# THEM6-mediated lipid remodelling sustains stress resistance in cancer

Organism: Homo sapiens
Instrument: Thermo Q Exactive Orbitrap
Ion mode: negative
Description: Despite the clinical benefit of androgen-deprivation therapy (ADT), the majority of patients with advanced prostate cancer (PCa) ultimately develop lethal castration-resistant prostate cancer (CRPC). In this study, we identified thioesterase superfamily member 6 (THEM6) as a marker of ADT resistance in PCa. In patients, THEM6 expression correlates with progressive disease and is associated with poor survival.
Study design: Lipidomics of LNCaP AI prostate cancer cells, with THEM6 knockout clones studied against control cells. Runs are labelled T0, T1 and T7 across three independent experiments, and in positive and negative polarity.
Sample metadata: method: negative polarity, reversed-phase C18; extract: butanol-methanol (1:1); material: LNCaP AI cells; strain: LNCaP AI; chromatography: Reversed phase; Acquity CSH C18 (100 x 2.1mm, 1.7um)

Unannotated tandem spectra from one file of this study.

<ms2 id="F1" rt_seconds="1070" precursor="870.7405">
<mass>96.9695 194.9468 460.8192 502.5915 573.2864 276.7293 141.9021 72.9981</mass>
<relInt>100 72 54 54 51 45 43 43</relInt>
</ms2>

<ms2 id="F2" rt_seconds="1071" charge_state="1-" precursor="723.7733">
<mass>96.9696 176.9362 194.9462 633.9395 537.6262 78.9588 216.9298 155.8779 663.9781 422.5110 222.8803 193.9801</mass>
<relInt>100 41 39 12 11 11 11 10 10 9 9 8</relInt>
</ms2>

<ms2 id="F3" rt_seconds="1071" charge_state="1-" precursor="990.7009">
<mass>598.7898 96.9697 585.1734 696.7693 544.7508 314.9012 547.2543 206.8077 81.0492 120.8991 83.9465</mass>
<relInt>100 34 29 28 24 23 23 21 18 18 18</relInt>
</ms2>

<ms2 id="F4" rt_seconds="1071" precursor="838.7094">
<mass>96.9697 359.2024 591.5896 94.9907 348.2809 112.0543 399.1187 238.1337 86.0667</mass>
<relInt>100 88 83 80 78 76 74 66 63</relInt>
</ms2>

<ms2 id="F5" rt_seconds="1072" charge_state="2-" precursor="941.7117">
<mass>598.7880 194.9468 647.7738 1303.4178 880.7826 638.7761 909.0831 803.4907 878.8909 402.3172 265.4863 323.5315 269.9647 388.7226</mass>
<relInt>100 76 69 63 59 56 54 53 50 43 42 41 41 40</relInt>
</ms2>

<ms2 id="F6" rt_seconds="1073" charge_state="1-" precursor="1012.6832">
<mass>96.9696 216.9293 263.1379 78.9585 436.7187 306.2975</mass>
<relInt>100 65 55 54 50 49</relInt>
</ms2>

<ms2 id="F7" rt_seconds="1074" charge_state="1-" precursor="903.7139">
<mass>96.9695 176.9360 198.9173 78.9586 198.9601 106.1264 144.0399</mass>
<relInt>100 26 21 16 16 15 13</relInt>
</ms2>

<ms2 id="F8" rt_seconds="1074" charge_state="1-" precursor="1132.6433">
<mass>96.9695 1074.9297 682.0625 904.0120 201.9584 96.9164</mass>
<relInt>100 70 55 50 46 41</relInt>
</ms2>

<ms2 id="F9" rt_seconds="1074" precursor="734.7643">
<mass>96.9697 194.9465 176.9362 78.9588 216.9282 198.9178 537.6299</mass>
<relInt>100 41 39 33 30 17 8</relInt>
</ms2>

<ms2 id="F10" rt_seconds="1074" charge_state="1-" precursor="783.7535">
<mass>96.9699 176.9361 216.9290 198.9178 194.9473 78.9587 169.1127 354.3581 537.4884 516.7406 91.0793</mass>
<relInt>100 61 25 25 21 13 13 12 12 11 11</relInt>
</ms2>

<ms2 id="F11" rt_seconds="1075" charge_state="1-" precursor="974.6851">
<mass>96.9697 106.9083 662.5198 402.7644 484.0348 422.1171 363.9943 87.0667 82.8908</mass>
<relInt>100 29 28 28 27 27 25 24 22</relInt>
</ms2>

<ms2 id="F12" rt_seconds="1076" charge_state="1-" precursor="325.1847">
<mass>325.1845 91.3158 199.3745 88.2793 104.8007 212.3265 126.8504 262.6316 97.0639 91.1891 125.3616</mass>
<relInt>100 5 2 2 2 2 2 2 2 2 2</relInt>
</ms2>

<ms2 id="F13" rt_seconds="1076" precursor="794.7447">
<mass>96.9697 526.7445 464.7872 544.7562 216.9278 198.9183 562.7657 580.7787 194.9461 78.9585 598.7864 176.9361 562.5768 341.7765</mass>
<relInt>100 45 38 38 22 21 20 18 18 18 15 11 11 10</relInt>
</ms2>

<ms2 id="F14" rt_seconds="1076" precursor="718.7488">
<mass>96.9698 584.7505 612.9608 78.9585 237.2858</mass>
<relInt>100 89 63 50 50</relInt>
</ms2>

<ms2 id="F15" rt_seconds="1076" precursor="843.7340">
<mass>96.9696 216.9286 198.9177 194.9477 176.9361 78.9588 72.9371 646.5162 537.6772 588.1250 412.3663 326.7662</mass>
<relInt>100 30 28 25 22 21 21 20 19 19 18 17</relInt>
</ms2>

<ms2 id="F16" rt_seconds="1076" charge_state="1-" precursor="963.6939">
<mass>96.9696 198.9180 78.9586 380.8564 279.8231</mass>
<relInt>100 33 18 18 15</relInt>
</ms2>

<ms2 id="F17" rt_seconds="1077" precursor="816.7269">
<mass>96.9696 566.7396 78.9586 584.7505 216.9285 198.9173 522.7991 602.7612 124.8294 143.0894 218.0788 80.9177</mass>
<relInt>100 52 31 26 23 22 15 15 13 12 12 11</relInt>
</ms2>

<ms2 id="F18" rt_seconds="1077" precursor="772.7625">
<mass>442.8082 460.8186 96.9696 478.8280 424.7963 194.9463 176.9362 522.7682 576.8015 359.7228 712.4923 232.2228 56.9722</mass>
<relInt>100 93 82 78 61 56 28 21 19 14 13 12 11</relInt>
</ms2>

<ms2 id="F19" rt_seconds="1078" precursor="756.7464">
<mass>96.9699 198.9182 78.9587 216.9298 619.9221 540.4537 176.9370 99.8880 57.0510 53.0574</mass>
<relInt>100 58 48 15 13 12 12 11 11 9</relInt>
</ms2>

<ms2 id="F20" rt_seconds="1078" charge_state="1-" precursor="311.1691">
<mass>311.1690 183.0116 288.2561 223.8903 303.8858</mass>
<relInt>100 3 2 2 2</relInt>
</ms2>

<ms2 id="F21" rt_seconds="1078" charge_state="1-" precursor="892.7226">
<mass>96.9695 544.7554 198.9179 216.9284 598.7911 176.9362 78.9588 194.9462 580.7737 171.9276 127.9064 79.9036</mass>
<relInt>100 82 38 36 31 27 26 25 24 20 19 15</relInt>
</ms2>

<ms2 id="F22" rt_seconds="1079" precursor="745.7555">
<mass>96.9697 198.9178 216.9285 78.9587 176.9365 194.9465 255.7328 91.0505 170.1697 65.8851</mass>
<relInt>100 20 19 19 18 11 9 8 8 6</relInt>
</ms2>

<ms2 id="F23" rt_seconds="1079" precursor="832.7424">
<mass>96.9698 194.9473 176.9360 216.9295 244.9436 542.2227 544.1591 81.8874 429.3498 78.9588 93.0984 106.0631</mass>
<relInt>100 62 58 18 17 16 16 16 15 14 12 12</relInt>
</ms2>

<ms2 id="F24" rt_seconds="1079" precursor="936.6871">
<mass>96.9694 668.6888 686.7032 78.9585 650.6813 722.7156 704.7086 919.5143 766.3270 374.9392 464.7711</mass>
<relInt>100 80 45 42 36 32 30 28 25 24 23</relInt>
</ms2>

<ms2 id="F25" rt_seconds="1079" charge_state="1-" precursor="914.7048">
<mass>96.9696 584.7493 216.9278 78.9587 566.7389 198.9190 176.9363 620.7679 194.9470 538.1395 664.7177 353.4262 604.4785 83.9436</mass>
<relInt>100 59 54 29 26 24 22 21 18 17 16 14 14 11</relInt>
</ms2>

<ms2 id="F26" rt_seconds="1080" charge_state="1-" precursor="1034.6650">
<mass>96.9696 78.9588 686.6931 194.9475 549.8646 314.6992 306.7008 202.2118 115.9196 75.9048</mass>
<relInt>100 32 25 22 20 20 19 19 16 15</relInt>
</ms2>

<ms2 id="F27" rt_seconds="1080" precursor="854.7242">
<mass>96.9696 216.9280 198.9187 78.9587 456.2292 520.1323 559.2678 139.9979 238.1198</mass>
<relInt>100 36 33 29 23 21 19 19 18</relInt>
</ms2>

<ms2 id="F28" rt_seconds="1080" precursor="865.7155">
<mass>96.9695 198.9180 222.1751 216.9288 78.9585 265.1230 203.0511 85.0073</mass>
<relInt>100 32 23 21 18 17 16 14</relInt>
</ms2>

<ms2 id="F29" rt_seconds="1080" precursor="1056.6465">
<mass>96.9698 1037.5977 78.9588 757.6729 748.6683 97.1332 166.8830 194.9474 748.0290 421.9868 639.5151 187.0537 137.9893 155.0957</mass>
<relInt>100 70 69 62 58 55 55 54 54 52 52 50 49 48</relInt>
</ms2>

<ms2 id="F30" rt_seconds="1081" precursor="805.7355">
<mass>96.9698 198.9185 78.9587 216.9282 176.9350 419.4330 210.9570</mass>
<relInt>100 28 28 27 23 12 11</relInt>
</ms2>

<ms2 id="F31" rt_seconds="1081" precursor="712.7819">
<mass>96.9695 194.9468 176.9362 78.9589 276.7977 198.9176 87.8968 190.8065 189.8892 77.9076</mass>
<relInt>100 69 41 17 10 10 10 9 9 9</relInt>
</ms2>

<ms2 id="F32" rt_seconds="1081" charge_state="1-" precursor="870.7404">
<mass>194.9470 96.9696 478.8304 176.9360 576.8091 442.8119 511.3342 307.9073 411.5027 90.8653 73.9233</mass>
<relInt>100 100 44 42 30 27 25 24 23 21 19</relInt>
</ms2>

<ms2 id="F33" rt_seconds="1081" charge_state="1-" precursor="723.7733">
<mass>96.9697 176.9365 194.9468 216.9291 78.9584 524.7495 318.8749 156.1143 121.1145 426.9031 164.9458 55.0767 184.9582</mass>
<relInt>100 55 50 18 15 12 10 9 9 9 9 8 7</relInt>
</ms2>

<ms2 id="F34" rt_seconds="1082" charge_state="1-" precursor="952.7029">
<mass>96.9694 216.9286 198.9193 755.4720 176.9362 796.1188 78.9588 649.7597 194.9470 155.1921 68.9236</mass>
<relInt>100 55 50 32 31 28 26 26 24 23 19</relInt>
</ms2>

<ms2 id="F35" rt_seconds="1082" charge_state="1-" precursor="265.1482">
<mass>265.1482 96.9602 218.7513 218.9687 56.9585</mass>
<relInt>100 29 2 2 2</relInt>
</ms2>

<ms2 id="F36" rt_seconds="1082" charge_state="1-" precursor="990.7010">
<mass>96.9696 598.7859 176.9361 544.7557 198.9179 194.9474 216.9287 696.7592 78.9586 474.7477</mass>
<relInt>100 64 61 35 32 30 22 22 18 17</relInt>
</ms2>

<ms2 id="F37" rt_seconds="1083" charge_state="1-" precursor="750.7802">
<mass>456.8465 96.9696 194.9469 420.8260 402.8148 438.8384 471.8482 525.7452 144.1614 162.8112 67.0894</mass>
<relInt>100 88 61 40 29 20 20 18 17 17 15</relInt>
</ms2>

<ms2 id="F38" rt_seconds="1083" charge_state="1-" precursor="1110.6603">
<mass>718.7498 78.9587 316.8452 96.9700 84.0676 447.0250 444.9341</mass>
<relInt>100 95 87 83 79 72 71</relInt>
</ms2>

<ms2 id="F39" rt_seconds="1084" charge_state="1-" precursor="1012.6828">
<mass>96.9695 584.7501 78.9588 198.9176 718.7566 887.8438 546.7394 357.8133 282.8941 468.3451 194.9467 278.9845 301.0037 84.9017</mass>
<relInt>100 62 27 26 23 22 21 20 20 19 17 17 17 16</relInt>
</ms2>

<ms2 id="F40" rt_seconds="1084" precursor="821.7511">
<mass>96.9696 194.9466 176.9362 78.9588 703.7819 617.0762 474.6758 699.7471 589.5920 104.9582 586.7640 284.8499 77.9705 107.9490</mass>
<relInt>100 95 84 20 19 19 18 18 17 17 17 16 15 13</relInt>
</ms2>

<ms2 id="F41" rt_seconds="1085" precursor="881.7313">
<mass>96.9699 194.9466 176.9352 216.9274 87.8962 198.9202 652.4536 137.1171 78.9586 63.9912 65.9009</mass>
<relInt>100 59 41 22 14 14 14 13 12 11 11</relInt>
</ms2>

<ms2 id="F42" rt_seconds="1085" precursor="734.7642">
<mass>96.9696 194.9468 176.9359 216.9293 78.9587 198.9180 648.2585 596.0247 300.8617 302.7941 348.2895 191.9312 94.0424</mass>
<relInt>100 44 35 16 16 16 11 10 10 9 9 8 8</relInt>
</ms2>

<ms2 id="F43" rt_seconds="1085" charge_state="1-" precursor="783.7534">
<mass>96.9696 176.9362 194.9472 198.9187 216.9283 78.9590 616.3569 248.1104 118.9028 69.9967 75.8871</mass>
<relInt>100 77 51 30 30 26 18 13 13 12 11</relInt>
</ms2>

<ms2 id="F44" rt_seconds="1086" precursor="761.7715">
<mass>194.9467 96.9697 176.9364 216.9278 481.7476 172.1239 390.8663 476.4879 106.0421 155.1072 78.9236 78.9586 201.9875</mass>
<relInt>100 91 50 14 10 10 10 9 9 8 8 7 7</relInt>
</ms2>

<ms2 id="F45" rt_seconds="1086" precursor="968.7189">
<mass>194.9465 96.9696 576.8085 176.9363 460.8150 699.5107 547.3735 478.8221 778.1590 173.0803 198.0599 135.9734</mass>
<relInt>100 64 57 48 20 15 12 12 12 11 11 10</relInt>
</ms2>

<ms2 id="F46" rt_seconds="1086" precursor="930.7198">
<mass>96.9694 194.9466 176.9369 216.9290 78.9589 487.3761 448.1746 852.8624 399.9072</mass>
<relInt>100 86 47 17 16 14 14 14 13</relInt>
</ms2>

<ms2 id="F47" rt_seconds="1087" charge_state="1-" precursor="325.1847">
<mass>325.1847 183.0124 141.8577 231.9208 168.0688 77.9689 85.1045</mass>
<relInt>100 2 1 1 1 1 1</relInt>
</ms2>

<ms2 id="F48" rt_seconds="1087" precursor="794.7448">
<mass>96.9697 544.7499 526.7458 562.7682 580.7784 464.7889 216.9291 194.9480 598.7867 78.9588 482.8005 442.8053 198.9191 289.1642</mass>
<relInt>100 89 69 54 54 25 21 20 19 18 18 16 16 15</relInt>
</ms2>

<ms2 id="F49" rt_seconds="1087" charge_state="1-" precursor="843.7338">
<mass>96.9698 216.9294 194.9465 176.9375 818.9836 97.8811 75.0253</mass>
<relInt>100 49 26 16 15 13 12</relInt>
</ms2>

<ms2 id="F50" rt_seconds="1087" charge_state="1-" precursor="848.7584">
<mass>456.8464 194.9462 96.9699 176.9361 438.8369 420.8268 617.0544 480.8881 565.8965 248.8678 181.8673 174.7975</mass>
<relInt>100 82 75 32 32 26 18 17 17 17 15 15</relInt>
</ms2>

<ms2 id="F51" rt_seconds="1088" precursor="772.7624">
<mass>442.8085 478.8278 460.8181 96.9699 194.9468 424.7970 176.9359 558.7920 576.8061 522.7758 540.7817 420.8251 216.9286 140.8795</mass>
<relInt>100 80 77 54 50 47 29 25 25 24 14 9 8 7</relInt>
</ms2>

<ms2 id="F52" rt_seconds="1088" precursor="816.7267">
<mass>96.9697 584.7504 566.7311 646.7078 78.9589 198.9189 548.7274 489.3041 216.9270 531.5715 214.1015 126.9858</mass>
<relInt>100 44 37 26 23 22 19 14 13 12 11 10</relInt>
</ms2>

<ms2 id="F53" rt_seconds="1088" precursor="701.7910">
<mass>96.9697 194.9467 176.9357 216.9281 78.9588 336.6559 72.9893 461.6660 336.8872</mass>
<relInt>100 88 64 17 14 11 10 10 10</relInt>
</ms2>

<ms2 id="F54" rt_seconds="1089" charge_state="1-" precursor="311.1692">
<mass>311.1688 183.0117 182.9979 147.0443</mass>
<relInt>100 3 1 1</relInt>
</ms2>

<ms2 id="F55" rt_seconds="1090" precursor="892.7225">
<mass>598.7867 96.9697 544.7557 580.7764 526.7449 176.9360 562.7646 198.9182 216.9292 194.9471 367.6703 78.9589 96.1008 102.9692</mass>
<relInt>100 92 86 58 35 31 28 25 25 25 16 16 15 15</relInt>
</ms2>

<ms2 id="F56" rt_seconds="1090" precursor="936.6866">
<mass>686.6917 668.6890 704.7110 96.9699 176.9352 198.9174 526.9797 170.1475 582.0173 258.2189 78.9588 418.2683 526.9029 194.9467</mass>
<relInt>100 95 86 86 68 64 59 56 53 52 52 52 51 49</relInt>
</ms2>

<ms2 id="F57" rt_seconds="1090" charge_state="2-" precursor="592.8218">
<mass>96.9696 194.9468 176.9366 598.7905 544.7568 216.9280 580.7784 526.7449 562.7690 440.7662 336.8849 402.8126 732.6695 1157.0525</mass>
<relInt>100 99 65 59 31 29 27 12 10 10 10 9 9 9</relInt>
</ms2>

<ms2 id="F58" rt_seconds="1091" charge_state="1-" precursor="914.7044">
<mass>96.9698 620.7717 602.7606 584.7535 566.7386 176.9360 664.7222 548.7325 216.9282 78.9585 422.7206 340.6776 194.9474 216.7481</mass>
<relInt>100 67 33 29 26 23 20 19 19 19 18 18 18 16</relInt>
</ms2>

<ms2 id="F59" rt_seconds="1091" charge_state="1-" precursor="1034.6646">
<mass>96.9694 722.7115 686.7012 704.7096 194.9463 481.3186 179.1642 636.6236 91.8883</mass>
<relInt>100 41 33 32 28 27 26 26 22</relInt>
</ms2>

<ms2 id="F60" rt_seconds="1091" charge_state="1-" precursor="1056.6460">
<mass>96.9697 194.9463 639.7101 80.0826</mass>
<relInt>100 76 67 46</relInt>
</ms2>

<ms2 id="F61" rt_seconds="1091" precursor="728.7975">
<mass>336.8878 318.8773 194.9469 434.8625 176.9361 538.8883 590.0679 202.9549 64.8866</mass>
<relInt>100 53 38 20 14 14 12 10 9</relInt>
</ms2>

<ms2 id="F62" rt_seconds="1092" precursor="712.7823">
<mass>194.9471 96.9696 176.9363 78.9589 454.1490 650.3441 183.7824</mass>
<relInt>100 85 73 16 14 13 12</relInt>
</ms2>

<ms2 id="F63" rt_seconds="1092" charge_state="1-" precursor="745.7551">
<mass>96.9695 216.9287 198.9187 78.9590 176.9366 194.9476 416.8665 629.6886</mass>
<relInt>100 36 22 16 14 12 10 9</relInt>
</ms2>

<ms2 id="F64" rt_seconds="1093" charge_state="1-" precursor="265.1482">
<mass>265.1480 96.9600 138.5649 59.2294 60.2982 201.5527 98.6526 86.5904 85.0392 51.7401</mass>
<relInt>100 42 2 2 2 2 2 2 2 2</relInt>
</ms2>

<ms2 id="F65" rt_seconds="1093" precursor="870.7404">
<mass>576.8046 460.8177 442.8065 478.8263 194.9469 96.9695 380.1016 851.4755 82.0396 682.1572 529.4905 351.9418 75.1092 96.1070</mass>
<relInt>100 95 83 73 68 62 21 21 20 20 18 16 16 16</relInt>
</ms2>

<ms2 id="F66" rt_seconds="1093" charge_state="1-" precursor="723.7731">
<mass>96.9697 176.9360 194.9468 78.9588 211.1510 216.9296 198.9185 299.2960 282.2191 60.0369 60.8905</mass>
<relInt>100 43 39 20 12 12 11 10 10 8 8</relInt>
</ms2>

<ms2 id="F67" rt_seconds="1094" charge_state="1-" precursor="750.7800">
<mass>456.8465 420.8242 438.8363 96.9696 194.9464 216.9285 176.9363 402.8156 318.8753 336.8875 478.5443 340.8625 127.8853 94.0460</mass>
<relInt>100 58 33 28 25 25 17 17 10 7 6 5 5 5</relInt>
</ms2>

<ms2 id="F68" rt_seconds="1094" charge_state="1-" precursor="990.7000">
<mass>598.7873 96.9695 544.7524 325.1712 176.9378 284.1405</mass>
<relInt>100 85 41 20 20 17</relInt>
</ms2>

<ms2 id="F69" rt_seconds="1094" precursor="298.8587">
<mass>178.9408 280.0128 75.0234 51.9629</mass>
<relInt>100 30 21 19</relInt>
</ms2>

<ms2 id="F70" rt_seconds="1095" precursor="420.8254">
<mass>278.7177 306.1053 182.1464 99.0749</mass>
<relInt>100 92 87 82</relInt>
</ms2>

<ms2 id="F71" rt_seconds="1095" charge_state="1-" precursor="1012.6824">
<mass>96.9698 602.0338 543.8604 543.7817 185.1440 460.9172 194.9464 690.1242</mass>
<relInt>100 42 34 33 28 28 27 27</relInt>
</ms2>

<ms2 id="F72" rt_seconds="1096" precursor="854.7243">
<mass>96.9696 832.0632 756.4439 216.9294 198.9191 401.1399 720.4814 533.3416</mass>
<relInt>100 27 27 26 25 22 22 22</relInt>
</ms2>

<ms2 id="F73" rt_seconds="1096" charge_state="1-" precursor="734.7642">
<mass>96.9696 194.9462 176.9360 216.9293 498.4527 581.9402 336.8863 78.9585 85.8741</mass>
<relInt>100 26 24 19 12 12 11 11 9</relInt>
</ms2>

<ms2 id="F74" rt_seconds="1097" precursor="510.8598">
<mass>216.9290 314.9056 198.9179 232.2606 130.8801 508.9218 178.0401 136.0711</mass>
<relInt>100 39 15 9 9 8 7 7</relInt>
</ms2>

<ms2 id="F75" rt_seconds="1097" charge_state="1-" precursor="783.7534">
<mass>96.9697 176.9363 216.9283 194.9478 198.9180 333.2508 258.8144 78.9586 122.9875 72.0302 272.9797 60.9784</mass>
<relInt>100 41 28 25 22 20 19 18 18 18 17 15</relInt>
</ms2>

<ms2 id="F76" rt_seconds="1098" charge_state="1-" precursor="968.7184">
<mass>576.8066 96.9697 478.8300 78.9589 176.9364 201.7669 96.0594</mass>
<relInt>100 24 22 17 17 12 11</relInt>
</ms2>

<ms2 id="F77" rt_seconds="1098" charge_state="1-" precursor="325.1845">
<mass>325.1844 214.0773 315.3347 87.9000 74.9053 85.9017 124.8480 61.8865</mass>
<relInt>100 4 4 4 4 4 4 3</relInt>
</ms2>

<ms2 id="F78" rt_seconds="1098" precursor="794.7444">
<mass>96.9697 544.7576 580.7770 598.7888 526.7482 464.7904 562.7626 482.8011 198.9182 631.1433 234.1385 131.1657 573.3798 195.9606</mass>
<relInt>100 79 65 39 38 37 35 33 32 19 18 18 17 16</relInt>
</ms2>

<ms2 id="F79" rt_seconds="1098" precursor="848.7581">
<mass>456.8456 438.8383 420.8233 194.9468 96.9695 176.9369 603.7338</mass>
<relInt>100 57 27 27 26 23 17</relInt>
</ms2>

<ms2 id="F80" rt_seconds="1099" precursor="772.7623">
<mass>442.8066 478.8318 460.8191 96.9696 424.7951 176.9360 194.9468 558.7980 576.8048 216.9281 522.7733 187.0856 74.0705</mass>
<relInt>100 67 67 51 43 38 38 17 15 11 11 9 7</relInt>
</ms2>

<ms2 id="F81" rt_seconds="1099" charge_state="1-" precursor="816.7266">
<mass>96.9696 566.7371 584.7487 78.9590 87.8965 198.9189 294.3054 129.8779 70.0450</mass>
<relInt>100 45 27 25 23 20 19 19 16</relInt>
</ms2>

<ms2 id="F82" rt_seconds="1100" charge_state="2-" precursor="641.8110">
<mass>194.9466 96.9698 176.9359 598.7883 696.7667 580.7750 91.3162 576.8029 544.7548 562.7670 384.3240 360.5459 183.7220 205.2339</mass>
<relInt>100 97 92 69 66 52 47 26 25 17 16 14 13 13</relInt>
</ms2>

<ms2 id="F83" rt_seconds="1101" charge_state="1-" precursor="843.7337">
<mass>96.9696 198.9181 194.9468 614.2960 544.7104 501.4507 83.9197 62.9629</mass>
<relInt>100 29 27 18 17 16 15 13</relInt>
</ms2>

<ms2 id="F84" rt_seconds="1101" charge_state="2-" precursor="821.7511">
<mass>194.9466 860.6881 176.9357 958.6678 824.6690 762.7096 765.9898 955.0165 526.6539 527.3138 566.8031 419.3338 194.9301 158.4764</mass>
<relInt>100 76 75 70 37 30 27 23 20 20 20 17 14 13</relInt>
</ms2>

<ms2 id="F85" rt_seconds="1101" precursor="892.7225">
<mass>544.7532 96.9697 598.7900 580.7829 176.9358 526.7432 198.9183 562.7670 326.8775 106.9749 84.8749 99.9053 62.0837 75.9562</mass>
<relInt>100 64 63 62 43 37 32 30 28 25 25 24 22 20</relInt>
</ms2>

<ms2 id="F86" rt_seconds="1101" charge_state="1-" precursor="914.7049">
<mass>96.9695 566.7365 584.7494 216.9302 664.7215 194.9470 624.4592 412.8436 405.3651 370.9215</mass>
<relInt>100 80 79 74 56 56 50 48 44 42</relInt>
</ms2>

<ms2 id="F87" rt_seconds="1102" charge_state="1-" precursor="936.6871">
<mass>96.9697 545.1164 588.7177 78.9584 65.9145 365.3035 576.7247 556.1656 652.0302 105.1268 176.1364</mass>
<relInt>100 70 69 66 64 57 53 51 50 48 47</relInt>
</ms2>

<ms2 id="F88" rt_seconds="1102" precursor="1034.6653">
<mass>96.9700 78.9588 889.1862 469.4874 656.1877 650.6758 859.0635 107.0165 439.9922 613.2145 199.9741</mass>
<relInt>100 87 75 74 72 71 71 69 66 65 59</relInt>
</ms2>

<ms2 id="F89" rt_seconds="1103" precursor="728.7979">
<mass>336.8866 194.9464 318.8789 545.6395 300.8649 717.0856 289.7564 346.8012 64.0766</mass>
<relInt>100 24 24 16 13 12 12 10 10</relInt>
</ms2>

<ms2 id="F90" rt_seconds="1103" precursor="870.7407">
<mass>576.8085 478.8300 442.8080 176.9360 194.9473 460.8150 96.9700 318.9680 514.1949 80.0733 73.0509</mass>
<relInt>100 91 89 75 72 69 67 56 46 44 44</relInt>
</ms2>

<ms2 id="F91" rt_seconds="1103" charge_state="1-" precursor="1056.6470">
<mass>96.9696 216.9830 678.4522 906.9580 236.1940 353.3295 142.8275</mass>
<relInt>100 33 32 31 31 28 26</relInt>
</ms2>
